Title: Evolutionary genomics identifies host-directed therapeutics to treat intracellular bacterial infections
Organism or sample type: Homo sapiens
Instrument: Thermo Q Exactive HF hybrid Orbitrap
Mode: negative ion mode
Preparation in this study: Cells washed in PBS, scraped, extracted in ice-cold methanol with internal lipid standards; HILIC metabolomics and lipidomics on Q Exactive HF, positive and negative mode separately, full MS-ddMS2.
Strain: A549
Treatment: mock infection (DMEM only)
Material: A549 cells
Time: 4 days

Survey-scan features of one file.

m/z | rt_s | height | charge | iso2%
767.4880 | 242 | 3.5e5 | 1 | -
758.5043 | 242 | 3.3e5 | - | -
492.3825 | 242 | 3.1e5 | 1 | -
772.5141 | 242 | 2.3e5 | - | -
717.2483 | 242 | 2.1e5 | - | -
582.3653 | 242 | 1.8e5 | - | -
802.3095 | 242 | 5.6e5 | 1 | -
397.3687 | 242 | 3.1e5 | - | -
639.5214 | 242 | 2.1e5 | - | -
438.3952 | 242 | 1.8e5 | - | -
726.2662 | 243 | 8.1e5 | - | -
716.5246 | 243 | 4.9e5 | - | -
714.5099 | 243 | 2.1e5 | - | -
311.1862 | 243 | 1.9e5 | - | -
520.3775 | 243 | 1.5e6 | 1 | -
1540.0111 | 243 | 4.1e5 | 1 | -
1436.7885 | 243 | 3.5e5 | 1 | -
706.9009 | 243 | 3.3e5 | 2 | -
679.5527 | 243 | 3.3e5 | - | -
506.2708 | 243 | 2.2e5 | - | -
654.5404 | 243 | 2.1e5 | - | -
757.5042 | 243 | 7.2e5 | - | -
766.5401 | 243 | 3.7e5 | - | -
1355.2882 | 243 | 2.9e5 | - | -
301.7920 | 244 | 7.9e5 | - | -
983.5264 | 244 | 2.3e5 | - | -
901.5219 | 244 | 1.5e6 | 1 | -
887.5067 | 244 | 4.7e5 | 1 | -
919.4445 | 244 | 3.6e5 | - | -
782.5066 | 244 | 3.1e5 | - | -
1590.0262 | 244 | 2.8e5 | 1 | -
463.3093 | 244 | 1.9e5 | - | -
722.3152 | 245 | 5.4e5 | - | -
418.3260 | 245 | 2.7e5 | - | -
1566.0263 | 246 | 6.7e5 | 1 | 43
352.2129 | 246 | 3.4e5 | - | -
904.4965 | 246 | 3.1e5 | - | -
732.5201 | 246 | 3.1e5 | - | -
411.3481 | 246 | 2.5e5 | - | -
1233.7089 | 246 | 8.6e5 | 1 | 31
1152.2079 | 246 | 4.5e5 | - | -
806.5938 | 246 | 2.0e5 | - | -
1143.6471 | 247 | 4.5e5 | 1 | -
705.5204 | 247 | 5.9e5 | 1 | -
550.3884 | 247 | 2.5e5 | - | -
718.4701 | 247 | 2.3e5 | - | -
734.4991 | 247 | 1.0e6 | 1 | -
719.5348 | 247 | 9.1e5 | 1 | -
830.4811 | 247 | 1.8e5 | - | -
502.3940 | 248 | 1.7e6 | 1 | -
782.5360 | 248 | 6.6e5 | - | -
1493.0155 | 248 | 2.7e5 | - | -
837.2792 | 248 | 2.2e5 | - | -
842.5259 | 248 | 2.1e5 | - | -
834.3035 | 248 | 2.0e5 | - | -
756.4834 | 248 | 1.2e6 | - | -
807.5205 | 248 | 1.2e6 | 1 | -
617.4197 | 248 | 8.1e5 | 1 | -
813.4923 | 248 | 2.7e5 | - | -
630.3691 | 248 | 2.1e5 | - | -
860.6040 | 248 | 1.9e5 | - | -
612.3944 | 248 | 1.8e5 | - | -
533.3887 | 249 | 2.5e5 | - | -
841.5254 | 249 | 2.4e5 | - | -
778.5152 | 249 | 7.3e5 | 1 | 28
413.3428 | 249 | 4.9e5 | 1 | -
915.6016 | 249 | 2.8e5 | - | -
267.2331 | 249 | 2.2e5 | - | -
978.5971 | 250 | 5.1e5 | 1 | -
738.5101 | 250 | 2.0e5 | - | -
757.4870 | 250 | 5.6e5 | - | -
633.3439 | 250 | 5.5e5 | - | -
913.5117 | 250 | 3.6e5 | 1 | -
555.4022 | 250 | 3.5e5 | - | -
754.5045 | 250 | 3.0e5 | - | -
626.5111 | 250 | 3.0e5 | 1 | -
1592.0416 | 250 | 2.7e5 | 1 | -
916.6024 | 250 | 2.7e5 | - | -
356.1715 | 250 | 2.0e5 | - | -
826.2598 | 250 | 2.0e5 | - | -
827.5068 | 250 | 8.6e5 | 1 | 15
784.5215 | 250 | 4.7e5 | 1 | -
1054.2307 | 250 | 3.5e5 | - | -
658.4003 | 250 | 2.0e5 | - | -
795.5625 | 250 | 1.8e5 | - | -
301.7948 | 251 | 6.2e5 | - | -
726.2663 | 251 | 5.5e5 | 1 | -
714.2740 | 251 | 3.6e5 | - | -
940.5693 | 251 | 1.4e6 | 1 | 25
717.2489 | 251 | 7.3e5 | - | -
675.3908 | 251 | 6.9e5 | - | -
700.2580 | 251 | 3.3e5 | - | -
963.5234 | 251 | 2.0e5 | - | -
456.2744 | 251 | 1.7e5 | - | -
820.5724 | 252 | 1.2e6 | 1 | -
736.4982 | 252 | 1.9e5 | - | -
654.3030 | 252 | 1.8e5 | - | -
645.4456 | 252 | 2.2e5 | - | -
643.4355 | 253 | 1.4e6 | - | -
783.5192 | 253 | 6.8e5 | - | -
